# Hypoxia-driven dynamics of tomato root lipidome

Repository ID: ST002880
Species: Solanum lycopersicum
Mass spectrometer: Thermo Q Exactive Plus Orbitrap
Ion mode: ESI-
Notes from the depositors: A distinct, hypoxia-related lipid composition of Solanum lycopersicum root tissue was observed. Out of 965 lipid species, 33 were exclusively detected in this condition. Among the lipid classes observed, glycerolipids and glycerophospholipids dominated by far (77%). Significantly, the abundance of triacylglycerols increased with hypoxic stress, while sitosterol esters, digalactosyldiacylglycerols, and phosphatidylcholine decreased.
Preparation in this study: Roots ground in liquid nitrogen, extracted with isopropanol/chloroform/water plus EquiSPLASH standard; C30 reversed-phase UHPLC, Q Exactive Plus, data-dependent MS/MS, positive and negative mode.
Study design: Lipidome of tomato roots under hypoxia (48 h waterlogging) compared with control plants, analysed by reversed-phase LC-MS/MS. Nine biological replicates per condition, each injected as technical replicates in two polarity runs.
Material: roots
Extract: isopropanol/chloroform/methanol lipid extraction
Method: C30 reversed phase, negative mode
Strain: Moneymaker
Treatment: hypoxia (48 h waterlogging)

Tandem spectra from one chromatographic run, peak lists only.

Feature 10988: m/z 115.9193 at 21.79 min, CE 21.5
• 99.924[11]
• 115.919[100]

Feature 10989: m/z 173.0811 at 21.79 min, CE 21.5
• 59.012[9]
• 96.949[6]
• 99.924[15]
• 111.080[45]
• 115.920[9]
• 116.927[13]
• 129.091[10]
• 143.191[7]
• 173.081[100]

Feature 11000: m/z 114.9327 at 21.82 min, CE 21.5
• 68.994[21]
• 97.930[9]
• 99.924[48]
• 114.933[100]

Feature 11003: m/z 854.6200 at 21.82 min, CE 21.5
• 100.932[20]
• 115.919[42]
• 158.974[100]
• 237.212[3]
• 249.169[3]
• 279.233[23]
• 367.356[5]
• 498.299[3]
• 538.285[3]

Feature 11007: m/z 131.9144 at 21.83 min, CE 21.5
• 99.924[13]
• 100.932[6]
• 115.919[100]

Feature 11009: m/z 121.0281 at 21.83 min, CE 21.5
• 55.903[4]
• 71.071[14]
• 121.028[100]

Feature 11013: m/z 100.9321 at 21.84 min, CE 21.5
• 83.929[1]
• 100.932[100]

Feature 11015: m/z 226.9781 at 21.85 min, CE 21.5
• 68.994[8]
• 70.984[5]
• 112.984[100]
• 158.975[3]

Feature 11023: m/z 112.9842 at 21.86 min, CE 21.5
• 68.994[100]
• 112.984[10]

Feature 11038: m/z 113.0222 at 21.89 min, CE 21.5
• 68.994[100]

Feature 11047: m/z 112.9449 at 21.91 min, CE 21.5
• 68.994[100]

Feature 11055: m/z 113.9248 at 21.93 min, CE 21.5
• 57.033[3]
• 59.049[3]
• 68.994[100]
• 69.998[82]
• 97.930[12]
• 113.925[85]

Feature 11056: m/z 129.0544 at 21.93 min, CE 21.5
• 70.111[100]
• 70.116[82]
• 99.924[26]
• 101.518[18]

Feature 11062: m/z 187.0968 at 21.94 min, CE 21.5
• 99.924[7]
• 116.927[5]
• 125.096[38]
• 126.099[4]
• 142.897[8]
• 143.898[13]
• 158.892[12]
• 159.893[18]
• 187.097[100]

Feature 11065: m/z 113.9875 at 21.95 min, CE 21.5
• 57.033[4]
• 68.994[100]
• 69.998[88]
• 97.930[10]
• 113.988[20]

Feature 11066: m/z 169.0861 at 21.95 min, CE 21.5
• 66.087[7]
• 124.148[7]
• 125.096[100]
• 169.086[34]

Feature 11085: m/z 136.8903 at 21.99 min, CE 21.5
• 93.033[21]
• 93.044[13]
• 136.890[100]

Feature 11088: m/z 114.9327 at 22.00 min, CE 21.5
• 68.994[29]
• 97.930[10]
• 99.924[52]
• 114.933[100]

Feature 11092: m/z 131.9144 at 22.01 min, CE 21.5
• 99.924[10]
• 100.932[5]
• 115.919[100]

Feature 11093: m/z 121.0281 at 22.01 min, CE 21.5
• 88.898[3]
• 94.028[3]
• 121.028[100]

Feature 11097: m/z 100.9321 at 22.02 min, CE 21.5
• 99.924[34]
• 100.925[35]
• 100.932[100]
• 100.967[1]

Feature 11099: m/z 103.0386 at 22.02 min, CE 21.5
• 57.033[100]
• 59.049[21]
• 93.936[9]
• 100.924[27]
• 103.039[32]

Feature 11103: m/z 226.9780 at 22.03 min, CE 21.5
• 68.994[7]
• 112.984[100]
• 158.975[3]

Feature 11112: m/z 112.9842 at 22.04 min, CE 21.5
• 68.994[100]
• 112.984[10]

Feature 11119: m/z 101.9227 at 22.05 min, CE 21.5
• 99.924[100]
• 101.923[83]

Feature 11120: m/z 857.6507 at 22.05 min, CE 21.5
• 69.458[37]
• 71.126[83]
• 71.130[100]
• 71.134[47]
• 116.111[35]
• 368.956[42]
• 690.551[40]

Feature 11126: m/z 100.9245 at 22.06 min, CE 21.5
• 70.951[7]
• 100.925[100]

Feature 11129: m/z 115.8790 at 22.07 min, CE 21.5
• 99.924[100]
• 115.877[5]

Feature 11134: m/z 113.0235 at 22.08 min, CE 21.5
• 68.994[100]

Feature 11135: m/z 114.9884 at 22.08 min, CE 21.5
• 68.994[21]
• 97.930[13]
• 99.924[100]
• 114.988[3]

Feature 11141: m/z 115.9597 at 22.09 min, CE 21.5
• 70.558[13]
• 99.924[100]

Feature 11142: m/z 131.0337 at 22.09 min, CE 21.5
• 57.050[4]
• 85.065[4]
• 87.044[17]
• 98.937[8]
• 99.924[45]
• 104.084[5]
• 113.925[100]
• 122.937[7]
• 131.034[11]

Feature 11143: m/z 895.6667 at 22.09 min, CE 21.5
• 93.115[75]
• 125.923[87]
• 166.930[89]
• 487.588[93]
• 617.591[100]

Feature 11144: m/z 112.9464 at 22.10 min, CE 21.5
• 68.994[100]

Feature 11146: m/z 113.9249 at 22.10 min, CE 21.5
• 57.033[3]
• 68.994[66]
• 69.998[60]
• 97.930[12]
• 113.925[100]

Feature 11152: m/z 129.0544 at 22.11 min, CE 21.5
• 57.703[14]
• 58.399[18]
• 62.177[15]
• 70.632[100]
• 76.197[14]
• 83.671[16]
• 85.028[35]
• 99.924[46]
• 129.054[20]

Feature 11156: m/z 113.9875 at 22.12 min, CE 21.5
• 59.049[4]
• 68.994[100]
• 69.998[87]
• 97.930[21]
• 113.988[18]

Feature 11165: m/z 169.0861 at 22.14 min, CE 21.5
• 63.956[6]
• 66.017[5]
• 71.049[9]
• 109.031[6]
• 125.059[7]
• 125.096[100]
• 169.086[35]

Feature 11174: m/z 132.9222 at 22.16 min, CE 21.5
• 100.932[7]
• 115.919[100]
• 116.919[3]
• 132.922[20]

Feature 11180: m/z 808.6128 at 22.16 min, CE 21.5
• 82.887[4]
• 100.932[13]
• 115.919[41]
• 158.974[100]
• 236.903[3]
• 563.786[4]
• 801.048[4]

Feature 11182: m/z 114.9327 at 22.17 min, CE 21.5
• 68.994[16]
• 97.930[11]
• 99.924[55]
• 114.933[100]

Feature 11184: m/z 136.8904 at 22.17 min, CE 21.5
• 65.991[2]
• 72.038[2]
• 82.009[2]
• 93.033[11]
• 93.044[7]
• 118.896[2]
• 136.891[100]

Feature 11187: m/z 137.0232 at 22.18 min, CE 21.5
• 93.033[92]
• 93.044[40]
• 94.955[13]
• 129.975[14]
• 137.023[100]

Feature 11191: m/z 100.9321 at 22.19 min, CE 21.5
• 99.924[28]
• 100.925[30]
• 100.932[100]
• 100.964[1]

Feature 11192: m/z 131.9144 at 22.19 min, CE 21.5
• 99.924[10]
• 100.932[5]
• 115.919[100]

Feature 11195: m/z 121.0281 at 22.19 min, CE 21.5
• 97.864[3]
• 121.028[100]

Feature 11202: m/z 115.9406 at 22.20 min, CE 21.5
• 97.265[10]
• 99.924[100]

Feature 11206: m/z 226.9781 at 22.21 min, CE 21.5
• 68.994[8]
• 112.984[100]

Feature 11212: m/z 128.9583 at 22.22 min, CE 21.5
• 84.937[33]
• 85.028[39]
• 99.925[100]

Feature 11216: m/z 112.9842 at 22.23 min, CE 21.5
• 68.994[100]
• 112.984[11]

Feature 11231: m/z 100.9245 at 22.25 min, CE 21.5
• 99.924[31]
• 100.902[1]
• 100.925[34]
• 100.932[100]
• 100.966[1]

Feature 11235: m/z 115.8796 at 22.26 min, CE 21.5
• 70.107[27]
• 99.924[100]

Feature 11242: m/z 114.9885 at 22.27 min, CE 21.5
• 68.994[26]
• 97.930[12]
• 99.924[100]

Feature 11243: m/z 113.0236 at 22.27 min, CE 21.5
• 68.994[100]

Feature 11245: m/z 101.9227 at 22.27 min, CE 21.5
• 99.924[100]
• 101.923[78]

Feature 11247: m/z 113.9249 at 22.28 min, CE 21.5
• 59.049[4]
• 68.994[90]
• 69.998[94]
• 97.930[11]
• 113.925[100]

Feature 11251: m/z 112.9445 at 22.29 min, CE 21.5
• 68.994[100]

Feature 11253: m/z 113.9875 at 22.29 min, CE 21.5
• 59.049[4]
• 68.994[100]
• 69.998[94]
• 97.930[7]
• 113.988[17]

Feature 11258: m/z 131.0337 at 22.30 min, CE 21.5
• 77.876[14]
• 85.064[29]
• 87.044[60]
• 99.924[41]
• 113.925[100]
• 129.006[19]
• 131.033[37]

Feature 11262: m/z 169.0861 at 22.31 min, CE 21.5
• 71.049[8]
• 103.989[7]
• 125.059[8]
• 125.096[100]
• 169.086[41]

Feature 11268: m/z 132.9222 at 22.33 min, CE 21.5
• 100.932[5]
• 115.919[100]
• 116.919[6]
• 132.922[22]

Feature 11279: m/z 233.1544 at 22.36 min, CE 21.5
• 66.465[1]
• 70.717[7]
• 168.337[2]
• 173.112[1]
• 233.154[100]

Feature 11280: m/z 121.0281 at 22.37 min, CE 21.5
• 50.428[4]
• 53.910[4]
• 63.226[4]
• 65.230[4]
• 71.128[12]
• 71.132[10]
• 94.028[5]
• 102.631[5]
• 121.028[100]

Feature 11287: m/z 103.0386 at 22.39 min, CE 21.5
• 57.033[100]
• 59.049[25]
• 71.069[63]
• 103.039[31]

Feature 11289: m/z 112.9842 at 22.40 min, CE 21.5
• 68.994[100]
• 112.984[10]

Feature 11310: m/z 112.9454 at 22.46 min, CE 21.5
• 68.994[100]

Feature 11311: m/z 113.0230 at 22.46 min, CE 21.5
• 68.994[100]

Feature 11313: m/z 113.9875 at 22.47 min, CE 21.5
• 59.049[5]
• 68.994[100]
• 69.998[87]
• 93.037[6]
• 97.930[6]
• 113.988[23]

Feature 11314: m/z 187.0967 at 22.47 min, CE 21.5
• 52.985[5]
• 85.869[4]
• 115.066[4]
• 125.096[44]
• 187.097[100]

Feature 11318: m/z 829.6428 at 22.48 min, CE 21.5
• 279.233[60]
• 280.208[7]
• 280.236[76]
• 281.240[44]
• 282.243[12]
• 367.357[9]
• 368.362[22]
• 369.364[17]
• 370.367[8]
• 829.643[100]

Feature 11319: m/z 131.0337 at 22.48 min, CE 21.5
• 85.064[46]
• 87.044[100]
• 99.924[42]
• 113.022[37]
• 113.925[93]
• 131.033[80]

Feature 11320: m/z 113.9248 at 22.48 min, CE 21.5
• 68.994[100]
• 69.998[87]
• 113.925[53]

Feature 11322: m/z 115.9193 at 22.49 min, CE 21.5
• 99.924[12]
• 115.919[100]

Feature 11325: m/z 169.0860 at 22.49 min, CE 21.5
• 71.049[7]
• 90.057[6]
• 125.060[8]
• 125.096[100]
• 126.099[7]
• 169.086[38]

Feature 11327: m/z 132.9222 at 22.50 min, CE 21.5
• 100.932[7]
• 115.919[100]
• 116.920[3]
• 132.922[20]

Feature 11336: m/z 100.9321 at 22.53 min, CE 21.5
• 78.929[2]
• 100.932[100]

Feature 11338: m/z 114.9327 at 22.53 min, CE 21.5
• 68.994[43]
• 97.930[12]
• 99.924[50]
• 114.933[100]

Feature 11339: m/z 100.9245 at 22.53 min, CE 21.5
• 70.074[4]
• 100.925[100]

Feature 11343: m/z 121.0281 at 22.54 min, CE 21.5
• 57.418[4]
• 68.295[5]
• 71.127[6]
• 71.131[12]
• 71.847[4]
• 85.621[4]
• 121.028[100]

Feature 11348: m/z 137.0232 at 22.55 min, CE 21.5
• 51.062[16]
• 70.950[70]
• 70.954[26]
• 93.033[100]
• 93.044[29]
• 137.024[70]

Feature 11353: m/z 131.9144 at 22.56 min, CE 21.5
• 99.924[10]
• 100.932[4]
• 115.919[100]

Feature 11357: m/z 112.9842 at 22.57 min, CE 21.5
• 68.994[100]
• 112.984[11]

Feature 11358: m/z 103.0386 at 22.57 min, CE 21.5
• 57.033[100]
• 59.049[32]
• 86.046[8]
• 89.123[8]
• 103.039[26]

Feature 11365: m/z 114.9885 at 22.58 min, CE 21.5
• 68.994[49]
• 97.930[16]
• 99.924[100]

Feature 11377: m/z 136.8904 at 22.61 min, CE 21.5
• 93.033[28]
• 93.044[8]
• 136.890[100]

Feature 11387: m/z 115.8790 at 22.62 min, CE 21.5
• 71.100[7]
• 99.924[100]
• 115.880[5]

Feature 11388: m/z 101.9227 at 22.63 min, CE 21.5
• 56.909[4]
• 57.033[5]
• 78.925[4]
• 90.900[4]
• 99.924[100]
• 101.923[80]

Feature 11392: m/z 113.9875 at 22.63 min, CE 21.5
• 57.033[4]
• 59.049[4]
• 68.994[100]
• 69.998[84]
• 97.930[17]
• 113.988[18]

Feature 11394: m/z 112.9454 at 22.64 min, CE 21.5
• 68.994[100]

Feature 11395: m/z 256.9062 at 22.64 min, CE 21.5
• 52.566[3]
• 56.859[4]
• 70.456[18]
• 90.791[4]
• 104.346[3]
• 198.864[100]
• 199.362[3]

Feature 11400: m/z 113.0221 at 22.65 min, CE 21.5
• 68.994[100]

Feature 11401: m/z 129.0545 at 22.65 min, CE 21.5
• 57.409[8]
• 59.745[8]
• 65.719[9]
• 69.685[15]
• 69.689[100]
• 78.239[8]
• 99.924[20]
• 129.054[10]

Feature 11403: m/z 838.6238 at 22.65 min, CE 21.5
• 100.932[16]
• 115.919[44]
• 158.974[100]

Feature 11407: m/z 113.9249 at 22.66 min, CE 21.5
• 59.049[2]
• 68.994[51]
• 69.998[48]
• 97.930[13]
• 113.925[100]

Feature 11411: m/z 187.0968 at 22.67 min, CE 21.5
• 91.016[4]
• 99.924[8]
• 113.925[7]
• 125.096[40]
• 142.897[10]
• 143.898[12]
• 158.892[19]
• 159.893[24]
• 187.097[100]

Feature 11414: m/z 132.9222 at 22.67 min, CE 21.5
• 100.932[7]
• 115.919[100]
• 116.920[4]
• 132.922[22]

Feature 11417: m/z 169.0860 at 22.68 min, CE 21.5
• 71.049[10]
• 105.063[7]
• 125.096[100]
• 128.155[7]
• 169.086[36]

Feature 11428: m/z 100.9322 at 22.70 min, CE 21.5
• 83.929[1]
• 100.932[100]

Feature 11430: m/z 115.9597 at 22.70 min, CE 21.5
• 99.924[100]
• 115.962[5]

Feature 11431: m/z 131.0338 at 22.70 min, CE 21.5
• 69.027[4]
• 85.064[8]
• 87.044[16]
• 98.938[6]
• 99.924[40]
• 113.925[100]
• 131.034[7]

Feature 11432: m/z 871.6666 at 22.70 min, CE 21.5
• 100.067[88]
• 249.040[84]
• 277.037[72]
• 491.251[100]
• 534.650[84]
• 742.352[95]
• 744.153[86]

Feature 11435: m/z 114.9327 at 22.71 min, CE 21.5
• 68.994[19]
• 97.930[10]
• 99.924[52]
• 114.933[100]

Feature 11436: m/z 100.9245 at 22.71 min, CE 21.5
• 83.929[2]
• 100.925[100]

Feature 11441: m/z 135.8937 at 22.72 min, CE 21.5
• 67.240[5]
• 70.112[25]
• 70.116[29]
• 106.329[6]
• 135.894[100]

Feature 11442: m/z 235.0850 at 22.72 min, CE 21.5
• 63.979[22]
• 65.040[21]
• 106.927[31]
• 112.990[23]
• 126.146[21]
• 145.016[100]
• 146.958[46]
• 202.939[53]

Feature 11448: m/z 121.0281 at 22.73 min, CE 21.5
• 59.973[3]
• 94.029[4]
• 121.028[100]

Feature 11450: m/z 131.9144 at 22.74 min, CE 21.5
• 99.924[11]
• 100.932[5]
• 115.919[100]

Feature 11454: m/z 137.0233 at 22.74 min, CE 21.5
• 51.942[15]
• 93.033[100]
• 93.044[46]
• 137.023[74]

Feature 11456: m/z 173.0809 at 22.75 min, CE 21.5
• 55.934[8]
• 97.865[10]
• 99.924[25]
• 111.080[69]
• 116.927[12]
• 129.878[9]
• 145.034[9]
• 173.081[100]

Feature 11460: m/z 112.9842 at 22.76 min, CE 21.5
• 68.994[100]
• 112.984[10]

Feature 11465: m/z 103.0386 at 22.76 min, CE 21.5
• 57.033[100]
• 59.049[31]
• 99.924[18]
• 100.924[24]
• 103.039[20]

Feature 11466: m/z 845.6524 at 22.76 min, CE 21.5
• 63.539[25]
• 71.126[100]
• 71.130[59]
• 71.133[41]
• 79.431[26]
• 101.372[26]
• 159.242[26]
• 295.403[28]
• 467.636[34]
• 608.353[35]

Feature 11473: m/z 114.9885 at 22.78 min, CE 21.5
• 68.994[14]
• 70.056[14]
• 97.930[13]
• 99.924[100]

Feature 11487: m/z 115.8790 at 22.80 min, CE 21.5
• 70.985[12]
• 99.924[100]

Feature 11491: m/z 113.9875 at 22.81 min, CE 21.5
• 68.994[100]
• 69.955[21]
• 69.959[3]
• 69.998[87]
• 97.930[27]
• 113.988[18]

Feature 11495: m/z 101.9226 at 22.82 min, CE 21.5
• 99.924[100]
• 101.923[92]

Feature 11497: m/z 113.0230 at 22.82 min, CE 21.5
• 68.994[100]

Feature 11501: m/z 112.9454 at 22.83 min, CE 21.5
• 68.994[100]
